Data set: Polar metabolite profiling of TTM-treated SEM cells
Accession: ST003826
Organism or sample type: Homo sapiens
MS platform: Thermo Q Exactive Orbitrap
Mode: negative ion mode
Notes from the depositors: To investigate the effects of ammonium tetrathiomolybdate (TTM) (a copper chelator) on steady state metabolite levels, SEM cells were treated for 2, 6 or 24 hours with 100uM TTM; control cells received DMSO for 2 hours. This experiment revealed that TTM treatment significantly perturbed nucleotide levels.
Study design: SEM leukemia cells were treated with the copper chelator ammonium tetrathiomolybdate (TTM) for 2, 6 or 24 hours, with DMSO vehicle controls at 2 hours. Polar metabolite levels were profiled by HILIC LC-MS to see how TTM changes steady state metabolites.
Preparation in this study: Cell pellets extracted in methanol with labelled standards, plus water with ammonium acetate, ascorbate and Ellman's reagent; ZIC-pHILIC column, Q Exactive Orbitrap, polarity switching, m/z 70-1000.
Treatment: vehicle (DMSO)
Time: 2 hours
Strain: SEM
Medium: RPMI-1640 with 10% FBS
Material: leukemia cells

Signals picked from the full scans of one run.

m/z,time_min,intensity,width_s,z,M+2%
124.988,7.60,6.6e5,33,-,-
286.970,7.60,5.7e5,13,-,-
406.079,7.60,5.5e5,22,-,-
390.084,7.60,5.4e5,14,-,-
285.025,7.60,5.3e5,21,-,-
194.993,7.60,4.9e5,16,-,-
348.074,7.60,4.7e5,21,-,-
392.063,7.60,4.6e5,13,-,-
376.057,7.60,4.3e5,9,-,-
129.055,7.60,4.2e5,83,-,-
408.067,7.60,3.7e5,20,-,-
416.064,7.60,3.5e5,14,-,-
217.035,7.62,3.8e6,18,-,-
154.014,7.62,3.3e6,30,1,-
303.051,7.62,2.8e6,16,-,-
234.061,7.62,2.5e6,17,-,-
172.025,7.62,1.8e6,30,-,-
331.067,7.62,1.7e6,25,-,-
321.063,7.62,1.7e6,23,-,-
322.058,7.62,1.3e6,15,-,-
249.061,7.62,1.3e6,31,-,-
260.058,7.62,1.2e6,15,-,-
272.088,7.62,1.0e6,15,-,-
391.080,7.62,9.9e5,15,-,-
375.074,7.62,7.7e5,15,-,-
294.082,7.62,6.6e5,21,-,-
237.124,7.62,6.2e5,22,-,-
159.010,7.62,5.8e5,15,-,-
274.056,7.62,5.3e5,22,-,-
407.099,7.62,5.0e5,14,-,-
167.994,7.62,4.8e5,10,-,-
219.012,7.62,4.6e5,13,-,-
318.082,7.62,4.3e5,25,-,-
328.035,7.62,4.3e5,12,-,-
170.046,7.62,4.3e5,20,-,-
435.078,7.62,4.3e5,13,-,-
343.066,7.62,4.1e5,15,-,-
105.027,7.62,4.1e5,18,-,-
387.057,7.62,3.8e5,10,-,-
436.090,7.62,3.5e5,14,-,-
293.068,7.64,1.7e6,16,-,-
616.086,7.64,1.1e6,18,-,-
197.009,7.64,1.0e6,23,-,-
274.025,7.64,1.0e6,24,-,-
485.126,7.64,1.0e6,9,-,-
306.082,7.64,9.5e5,15,-,-
392.100,7.64,6.3e5,10,-,-
98.025,7.64,5.9e5,16,-,-
492.079,7.64,5.7e5,9,-,-
263.077,7.64,4.6e5,13,-,-
171.139,7.64,4.5e5,28,-,-
378.084,7.64,4.4e5,21,-,-
294.009,7.64,3.5e5,13,-,-
393.104,7.64,3.4e5,12,-,-
330.083,7.64,3.1e5,8,-,-
198.021,7.64,3.0e5,8,-,-
407.063,7.66,2.7e6,37,-,-
294.054,7.66,2.0e6,20,1,-
359.061,7.66,1.8e6,22,-,-
333.082,7.66,1.2e6,32,-,-
389.073,7.66,1.1e6,20,-,-
359.042,7.66,9.6e5,13,-,-
404.063,7.66,9.1e5,22,-,-
276.052,7.66,8.5e5,22,-,-
423.094,7.66,8.3e5,20,-,-
304.072,7.66,7.7e5,13,-,-
399.089,7.66,7.6e5,16,-,-
314.088,7.66,7.5e5,18,-,-
391.068,7.66,7.3e5,28,-,-
406.067,7.66,7.2e5,44,-,-
435.094,7.66,5.8e5,21,-,-
315.052,7.66,5.4e5,17,-,-
261.025,7.66,5.1e5,24,-,-
260.992,7.66,4.9e5,32,-,-
104.991,7.66,4.5e5,8,-,-
283.045,7.66,3.4e5,8,-,-
242.066,7.66,3.4e5,29,-,-
397.098,7.66,2.7e5,12,-,-
351.073,7.67,1.3e6,20,-,-
141.019,7.67,7.0e5,21,-,-
276.072,7.67,6.8e5,41,-,-
419.083,7.67,6.5e5,67,-,-
243.050,7.67,5.7e5,27,-,-
168.030,7.67,4.9e5,24,-,-
290.068,7.67,4.5e5,14,-,-
438.105,7.67,3.1e5,13,-,-
199.072,7.67,2.6e5,16,-,-
334.058,7.69,3.8e6,12,-,-
305.032,7.69,2.9e6,31,-,-
295.066,7.69,1.6e6,18,-,-
361.058,7.69,1.1e6,20,-,-
175.024,7.69,1.0e6,33,-,-
113.024,7.69,8.0e5,24,-,-
143.035,7.69,7.5e5,13,-,-
405.084,7.69,7.4e5,24,-,-
76.970,7.69,7.3e5,25,-,-
302.051,7.69,7.0e5,16,-,-
155.035,7.69,5.3e5,29,-,-
352.068,7.69,5.1e5,10,-,-
218.066,7.69,5.1e5,28,-,-
249.024,7.69,4.9e5,31,-,-
270.007,7.69,4.8e5,14,-,-
380.091,7.69,4.7e5,9,-,-
315.035,7.69,4.2e5,17,-,-
377.089,7.69,3.3e5,13,-,-
166.998,7.69,3.3e5,20,-,-
191.032,7.69,3.2e5,20,-,-
366.073,7.69,2.7e5,7,-,-
321.082,7.71,2.3e6,22,1,54
191.056,7.71,1.3e6,15,-,-
110.024,7.71,1.3e6,30,-,-
204.051,7.71,1.2e6,16,-,-
333.062,7.71,1.1e6,14,-,-
86.025,7.71,1.1e6,27,-,-
152.989,7.71,8.6e5,33,-,-
327.019,7.71,8.3e5,13,-,-
249.028,7.71,7.8e5,13,-,-
265.002,7.71,7.4e5,13,-,-
132.019,7.71,6.4e5,22,-,-
270.061,7.71,4.8e5,31,-,-
420.095,7.71,4.5e5,17,-,-
394.938,7.71,3.4e5,10,-,-
310.085,7.71,3.3e5,16,-,-
273.024,7.71,3.3e5,8,-,-
278.068,7.71,3.1e5,7,-,-
335.077,7.73,2.9e6,13,1,29
437.073,7.73,1.3e6,20,-,-
360.990,7.73,1.2e6,13,-,-
390.104,7.73,9.6e5,28,-,-
239.003,7.73,8.1e5,12,-,-
151.996,7.73,7.8e5,31,-,-
350.053,7.73,7.1e5,15,-,-
363.056,7.73,6.9e5,21,-,-
160.025,7.73,6.8e5,23,-,-
81.046,7.73,6.6e5,20,-,-
95.980,7.73,6.1e5,35,-,-
82.030,7.73,5.1e5,46,-,-
493.099,7.73,3.7e5,15,-,-
162.012,7.73,3.1e5,12,-,-
158.046,7.73,3.1e5,12,-,-
198.004,7.73,2.5e5,8,-,-
135.024,7.75,1.8e6,12,-,-
173.045,7.75,7.0e5,17,-,-
304.035,7.75,6.8e5,15,-,-
135.023,7.75,5.7e5,15,-,-
393.067,7.75,4.8e5,23,-,-
433.078,7.75,3.8e5,23,-,-
300.072,7.75,3.6e5,25,-,-
139.003,7.75,3.3e5,21,-,-
326.072,7.75,3.3e5,8,-,-
157.050,7.75,2.7e5,18,-,-
376.049,7.77,1.2e6,12,-,-
364.069,7.77,1.0e6,13,-,-
271.066,7.77,9.5e5,12,-,-
349.058,7.77,7.8e5,26,-,-
372.077,7.77,6.1e5,6,-,-
139.040,7.77,4.2e5,6,-,-
465.105,7.77,4.0e5,7,-,-
451.089,7.77,3.3e5,21,-,-
309.073,7.77,2.8e5,17,-,-
393.083,7.79,1.7e6,9,-,-
333.027,7.79,1.7e6,12,-,-
363.074,7.79,1.5e6,14,-,-
362.053,7.79,1.5e6,13,-,-
105.015,7.79,1.4e6,10,-,-
287.051,7.79,9.0e5,16,-,-
465.069,7.79,8.4e5,14,-,-
399.023,7.79,7.8e5,13,-,-
409.079,7.79,7.8e5,12,-,-
359.079,7.79,7.3e5,12,-,-
378.048,7.79,7.1e5,9,-,-
345.063,7.79,6.4e5,27,-,-
387.037,7.79,5.8e5,10,-,-
395.063,7.79,5.6e5,9,-,-
348.054,7.79,5.5e5,9,-,-
231.954,7.79,5.4e5,15,-,-
308.079,7.79,4.2e5,7,-,-
436.077,7.79,4.2e5,15,-,-
156.030,7.79,3.5e5,10,-,-
355.014,7.79,3.5e5,8,-,-
378.072,7.79,3.1e5,14,-,-
312.000,7.81,6.9e5,17,-,-
185.968,7.81,6.7e5,15,-,-
183.030,7.81,6.2e5,22,-,-
236.077,7.81,6.1e5,18,-,-
354.067,7.81,4.2e5,12,-,-
117.019,7.83,1.8e6,16,-,-
463.089,7.83,6.5e5,9,-,-
421.079,7.83,5.7e5,10,-,-
298.056,7.83,4.2e5,18,-,-
127.040,7.83,3.9e5,18,-,-
163.113,7.83,3.1e5,27,-,-
311.007,7.85,2.3e6,14,-,-
379.069,7.85,1.3e6,17,-,-
202.044,7.85,1.3e6,14,-,-
365.053,7.85,1.2e6,14,-,-
315.063,7.85,1.2e6,9,1,-
232.051,7.85,8.3e5,12,-,-
173.026,7.85,5.2e5,8,-,-
432.106,7.85,4.8e5,6,-,-
332.030,7.85,4.2e5,9,-,-
458.114,7.85,3.5e5,9,-,-
290.087,7.85,3.4e5,28,-,-
128.010,7.85,3.4e5,24,-,-
405.067,7.85,3.0e5,10,-,-
424.972,7.85,2.8e5,12,-,-
233.047,7.87,2.9e6,51,-,-
247.026,7.87,1.1e6,15,-,-
164.038,7.87,8.0e5,8,-,-
403.555,7.87,7.6e5,13,-,-
386.093,7.87,6.6e5,12,-,-
325.041,7.87,6.4e5,10,-,-
185.986,7.87,4.1e5,10,-,-
217.016,7.87,4.0e5,8,-,-
426.954,7.87,3.9e5,17,-,-
314.067,7.87,3.3e5,5,-,-
353.053,7.89,1.1e6,9,-,-
387.066,7.89,9.0e5,8,-,-
435.058,7.89,8.6e5,10,-,-
290.056,7.89,6.8e5,10,-,-
91.022,7.89,5.9e5,35,-,-
212.056,7.89,5.0e5,18,-,-
295.047,7.89,4.2e5,10,-,-
138.002,7.89,3.8e5,12,-,-
391.088,7.89,3.3e5,8,-,-
291.052,7.91,3.3e6,9,-,-
372.073,7.91,1.5e6,6,-,-
363.037,7.91,9.7e5,16,-,-
350.080,7.91,7.5e5,26,-,-
344.078,7.91,7.2e5,13,-,-
247.063,7.91,5.4e5,8,-,-
349.013,7.91,5.4e5,10,-,-
303.035,7.91,5.0e5,31,-,-
257.030,7.91,4.8e5,31,-,-
272.041,7.91,4.4e5,28,-,-
140.035,7.91,4.3e5,39,-,-
241.035,7.91,4.3e5,13,-,-
356.083,7.91,4.2e5,10,-,-
446.990,7.92,2.1e6,9,1,-
157.062,7.92,1.3e6,11,-,-
189.051,7.92,1.1e6,45,-,-
515.033,7.92,7.8e5,5,-,-
457.028,7.92,7.3e5,7,-,-
83.762,7.92,2.9e5,5,-,-
345.074,7.94,2.9e6,13,-,-
375.085,7.94,2.2e6,7,-,-
335.062,7.94,2.2e6,26,-,-
293.068,7.94,1.4e6,10,-,-
262.061,7.94,1.1e6,15,-,-
403.110,7.94,1.1e6,7,-,-
202.048,7.94,7.8e5,6,-,-
102.019,7.94,3.8e5,7,-,-
153.030,7.96,1.4e6,25,-,-
365.012,7.96,1.4e6,7,-,-
226.035,7.96,4.7e5,10,-,-
418.995,7.98,2.5e6,10,-,-
163.015,7.98,2.2e6,15,-,-
325.058,7.98,5.9e5,15,-,-
487.039,8.00,2.7e6,9,-,-
371.028,8.00,2.2e6,11,-,-
109.040,8.00,2.2e6,14,-,-
220.046,8.00,8.5e5,8,-,-
83.014,8.00,4.8e5,9,-,-
367.099,8.02,3.7e6,13,-,-
429.034,8.02,1.1e6,8,-,-
157.012,8.02,1.1e6,6,-,-
351.054,8.04,2.0e6,18,-,-
489.054,8.04,1.9e6,11,-,-
353.017,8.04,1.5e6,10,-,-
211.001,8.04,1.2e6,10,-,-
321.044,8.06,2.9e6,16,-,-
301.077,8.08,3.6e6,13,-,-
71.014,8.08,3.5e6,8,-,-
337.088,8.08,2.6e6,13,-,-
145.014,8.08,2.1e6,29,-,-
401.039,8.08,1.2e6,7,-,-
91.731,8.08,8.4e5,25,-,-
461.060,8.10,2.0e6,10,-,-
311.067,8.13,3.7e6,21,-,-
320.997,8.13,3.1e6,16,-,-
309.082,8.13,2.4e6,40,-,-
318.083,8.13,1.6e6,17,-,-
291.083,8.13,1.6e6,20,-,-
101.004,8.13,1.0e6,14,-,-
76.012,8.13,9.7e5,13,-,-
316.990,8.15,2.0e6,15,-,-
244.046,8.17,2.6e6,20,-,-
229.976,8.17,2.4e6,20,-,-
266.030,8.17,1.2e6,16,-,-
347.061,8.17,8.7e5,7,-,-
135.017,8.19,2.4e6,11,-,-
118.014,8.21,2.6e6,9,-,-
189.051,8.21,1.4e6,22,-,-
83.014,8.21,6.0e5,35,-,-
152.996,8.23,1.0e6,15,-,-
177.040,8.25,1.1e6,39,-,-
262.037,8.25,7.3e5,14,-,-
115.003,8.25,5.2e5,6,-,-
192.988,8.27,1.1e6,20,-,-
393.078,8.27,1.1e6,20,-,-
351.002,8.27,1.0e6,11,-,-
309.081,8.29,2.5e6,18,-,-
139.040,8.29,1.1e6,14,-,-
279.082,8.29,5.5e5,14,-,-
134.895,8.31,2.1e6,18,-,-
161.026,8.31,1.6e6,23,-,-
309.053,8.31,1.2e6,6,-,-
72.993,8.31,9.6e5,15,-,-
194.038,8.31,8.0e5,7,-,-
110.024,8.31,6.8e5,63,-,-
153.030,8.31,6.7e5,77,-,-
369.013,8.33,2.0e6,15,-,-
183.006,8.33,1.8e6,15,-,-
385.062,8.33,1.2e6,5,-,-
166.014,8.33,7.3e5,15,-,-
493.062,8.33,6.3e5,18,-,-
140.035,8.33,6.3e5,18,-,-
362.041,8.35,3.4e6,13,-,-
305.032,8.35,3.3e6,13,-,-
390.036,8.35,2.9e6,9,-,-
219.031,8.35,2.7e6,9,-,-
202.035,8.35,1.7e6,29,-,-
379.069,8.35,1.6e6,17,-,-
405.028,8.35,1.5e6,10,-,-
251.046,8.35,8.9e5,17,-,-
124.988,8.35,8.6e5,18,-,-
299.040,8.35,7.7e5,12,-,-
586.991,8.35,6.7e5,12,-,-
399.078,8.35,6.4e5,13,-,-
232.046,8.35,6.2e5,13,-,-
269.030,8.35,5.8e5,13,-,-
423.077,8.35,5.5e5,13,-,-
446.990,8.35,4.9e5,12,-,-
298.056,8.35,4.3e5,21,-,-
485.077,8.36,1.1e6,13,-,-
304.035,8.36,8.5e5,12,-,-
217.083,8.38,1.3e6,14,-,-
249.061,8.38,1.1e6,9,-,-
213.040,8.38,1.1e6,21,-,-
205.035,8.38,9.1e5,21,-,-
438.077,8.38,5.6e5,10,-,-
135.011,8.38,5.6e5,10,-,-
356.083,8.38,5.5e5,14,-,-
184.025,8.40,3.3e6,21,-,-
212.056,8.40,1.6e6,21,-,-
546.956,8.40,1.3e6,21,-,-
320.070,8.40,9.0e5,14,-,-
273.042,8.40,8.0e5,7,-,-
136.891,8.40,6.8e5,8,-,-
303.035,8.40,5.6e5,17,-,-
364.068,8.40,5.4e5,16,-,-
175.024,8.40,5.1e5,5,-,-
242.066,8.40,5.0e5,15,-,-
135.073,8.42,1.1e6,14,-,-
239.003,8.42,1.0e6,24,-,-
210.040,8.42,9.7e5,13,-,-
215.032,8.42,9.3e5,16,-,-
157.014,8.42,4.4e5,8,-,-
217.030,8.42,4.1e5,14,-,-
164.836,8.44,2.1e6,6,-,-
236.077,8.44,1.5e6,30,-,-
170.046,8.44,1.3e6,15,-,-
213.981,8.44,1.0e6,91,-,-
390.104,8.44,8.3e5,13,-,-
146.046,8.44,6.5e5,10,-,-
304.067,8.44,4.2e5,8,-,-
345.074,8.44,4.2e5,8,-,-
88.988,8.44,4.1e5,108,-,-
221.049,8.44,2.8e5,13,-,-
437.074,8.46,2.8e6,20,-,-
257.981,8.46,1.8e6,6,-,-
375.073,8.46,5.8e5,12,-,-
216.051,8.46,4.6e5,13,-,-
323.079,8.46,4.6e5,6,-,-
157.050,8.46,3.6e5,13,-,-
230.066,8.46,3.6e5,10,-,-
117.019,8.48,3.2e6,13,-,-
465.068,8.48,1.1e6,8,-,-
429.088,8.48,1.0e6,25,-,-
264.072,8.48,1.0e6,20,-,-
436.077,8.48,9.1e5,17,-,-
248.077,8.48,7.9e5,15,-,-
220.046,8.50,3.0e6,18,-,-
308.098,8.50,7.5e5,9,-,-
135.073,8.50,5.8e5,5,-,-
237.124,8.50,4.6e5,13,-,-
306.083,8.50,4.2e5,8,-,-
111.045,8.50,2.5e5,9,-,-
112.985,8.52,1.0e6,33,-,-
401.093,8.52,7.7e5,13,-,-
165.019,8.52,6.5e5,28,-,-
351.073,8.54,2.2e6,10,-,-
221.066,8.54,7.4e5,12,-,-
285.072,8.54,4.4e5,13,-,-
129.092,8.54,4.0e5,15,-,-
423.090,8.54,3.0e5,6,-,-
160.025,8.56,1.6e6,20,-,-
131.035,8.56,1.3e6,23,-,-
139.984,8.56,9.5e5,15,-,-
351.055,8.56,7.7e5,25,-,-
